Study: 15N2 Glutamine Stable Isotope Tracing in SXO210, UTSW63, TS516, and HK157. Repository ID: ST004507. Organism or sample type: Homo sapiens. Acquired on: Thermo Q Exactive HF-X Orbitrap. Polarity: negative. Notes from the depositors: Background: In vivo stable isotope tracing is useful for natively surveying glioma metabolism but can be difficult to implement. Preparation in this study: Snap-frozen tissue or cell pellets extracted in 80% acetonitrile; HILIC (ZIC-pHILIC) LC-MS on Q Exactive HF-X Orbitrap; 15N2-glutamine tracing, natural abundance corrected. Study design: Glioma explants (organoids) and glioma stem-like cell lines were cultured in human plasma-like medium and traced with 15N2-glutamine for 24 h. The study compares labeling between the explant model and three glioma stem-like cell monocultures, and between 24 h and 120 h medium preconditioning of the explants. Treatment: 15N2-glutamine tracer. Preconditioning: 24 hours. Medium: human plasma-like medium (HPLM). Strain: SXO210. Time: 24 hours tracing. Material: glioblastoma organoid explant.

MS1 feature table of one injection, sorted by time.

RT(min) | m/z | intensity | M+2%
9.44 | 138.987 | 6.0e4 | -
9.44 | 163.051 | 4.6e4 | -
9.44 | 213.186 | 4.4e4 | -
9.46 | 166.054 | 5.4e5 | -
9.46 | 303.003 | 7.0e4 | -
9.46 | 116.072 | 5.8e4 | -
9.46 | 87.020 | 5.8e4 | -
9.46 | 82.030 | 5.6e4 | -
9.46 | 180.088 | 5.3e4 | -
9.46 | 263.012 | 5.3e4 | -
9.48 | 346.993 | 3.4e5 | -
9.48 | 322.986 | 1.2e5 | -
9.48 | 124.004 | 7.4e4 | -
9.48 | 326.982 | 5.9e4 | -
9.48 | 275.935 | 4.6e4 | -
9.48 | 434.875 | 4.4e4 | -
9.50 | 165.031 | 2.4e5 | -
9.50 | 278.929 | 8.2e4 | -
9.50 | 259.022 | 6.2e4 | -
9.50 | 118.969 | 4.8e4 | -
9.50 | 172.098 | 4.5e4 | -
9.52 | 165.007 | 2.0e5 | -
9.52 | 223.020 | 1.7e5 | -
9.52 | 132.056 | 1.4e5 | -
9.52 | 99.009 | 1.4e5 | -
9.52 | 91.030 | 1.2e5 | -
9.52 | 125.035 | 1.0e5 | -
9.52 | 134.036 | 9.0e4 | -
9.52 | 124.051 | 5.9e4 | -
9.52 | 87.047 | 5.8e4 | -
9.52 | 136.051 | 5.5e4 | -
9.52 | 362.906 | 5.0e4 | -
9.52 | 270.935 | 4.2e4 | -
9.52 | 119.027 | 4.0e4 | -
9.52 | 244.965 | 4.0e4 | -
9.54 | 122.025 | 2.9e5 | -
9.54 | 141.019 | 8.5e4 | -
9.54 | 327.181 | 4.8e4 | -
9.54 | 276.943 | 4.7e4 | -
9.54 | 227.165 | 4.1e4 | -
9.56 | 165.002 | 2.0e5 | -
9.56 | 310.902 | 2.0e5 | -
9.56 | 370.868 | 1.3e5 | -
9.56 | 292.946 | 1.1e5 | -
9.56 | 167.058 | 4.7e4 | -
9.56 | 522.886 | 3.9e4 | -
9.56 | 127.076 | 3.9e4 | -
9.58 | 121.054 | 3.1e5 | -
9.58 | 292.891 | 1.9e5 | -
9.58 | 225.285 | 1.6e5 | -
9.58 | 94.995 | 1.6e5 | -
9.58 | 234.976 | 9.0e4 | -
9.58 | 155.947 | 8.5e4 | -
9.58 | 92.975 | 8.3e4 | -
9.58 | 418.901 | 7.5e4 | -
9.58 | 145.014 | 7.2e4 | -
9.58 | 165.578 | 7.2e4 | -
9.60 | 119.060 | 1.5e5 | -
9.60 | 241.012 | 4.6e4 | -
9.62 | 121.039 | 8.9e4 | -
9.62 | 119.031 | 8.7e4 | -
9.62 | 302.947 | 8.3e4 | -
9.62 | 344.958 | 6.6e4 | -
9.62 | 139.051 | 5.0e4 | -
9.62 | 155.071 | 4.9e4 | -
9.63 | 204.970 | 1.3e5 | -
9.63 | 123.056 | 9.2e4 | -
9.63 | 96.977 | 4.8e4 | -
9.63 | 200.912 | 4.7e4 | -
9.63 | 326.187 | 4.6e4 | -
9.63 | 366.986 | 3.9e4 | -
9.65 | 201.025 | 1.6e5 | -
9.65 | 233.924 | 1.5e5 | -
9.65 | 234.921 | 1.1e5 | -
9.65 | 314.928 | 6.6e4 | -
9.65 | 174.962 | 6.5e4 | -
9.65 | 212.979 | 5.3e4 | -
9.65 | 172.915 | 4.4e4 | -
9.65 | 209.934 | 4.3e4 | -
9.65 | 129.038 | 4.3e4 | -
9.65 | 286.953 | 4.3e4 | -
9.65 | 172.970 | 3.9e4 | -
9.65 | 311.975 | 3.8e4 | -
9.67 | 87.009 | 5.5e5 | -
9.67 | 121.054 | 2.0e5 | -
9.67 | 339.927 | 5.8e4 | -
9.67 | 287.949 | 4.5e4 | -
9.67 | 299.006 | 4.0e4 | -
9.67 | 165.580 | 3.8e4 | -
9.69 | 262.955 | 1.6e5 | -
9.69 | 164.982 | 1.4e5 | -
9.69 | 139.975 | 4.8e4 | -
9.69 | 100.040 | 4.7e4 | -
9.69 | 132.868 | 4.1e4 | -
9.71 | 154.087 | 4.2e4 | -
9.71 | 255.238 | 3.8e4 | -
9.73 | 121.054 | 3.4e5 | -
9.73 | 116.035 | 2.1e5 | -
9.73 | 225.283 | 1.6e5 | -
9.73 | 149.944 | 7.0e4 | -
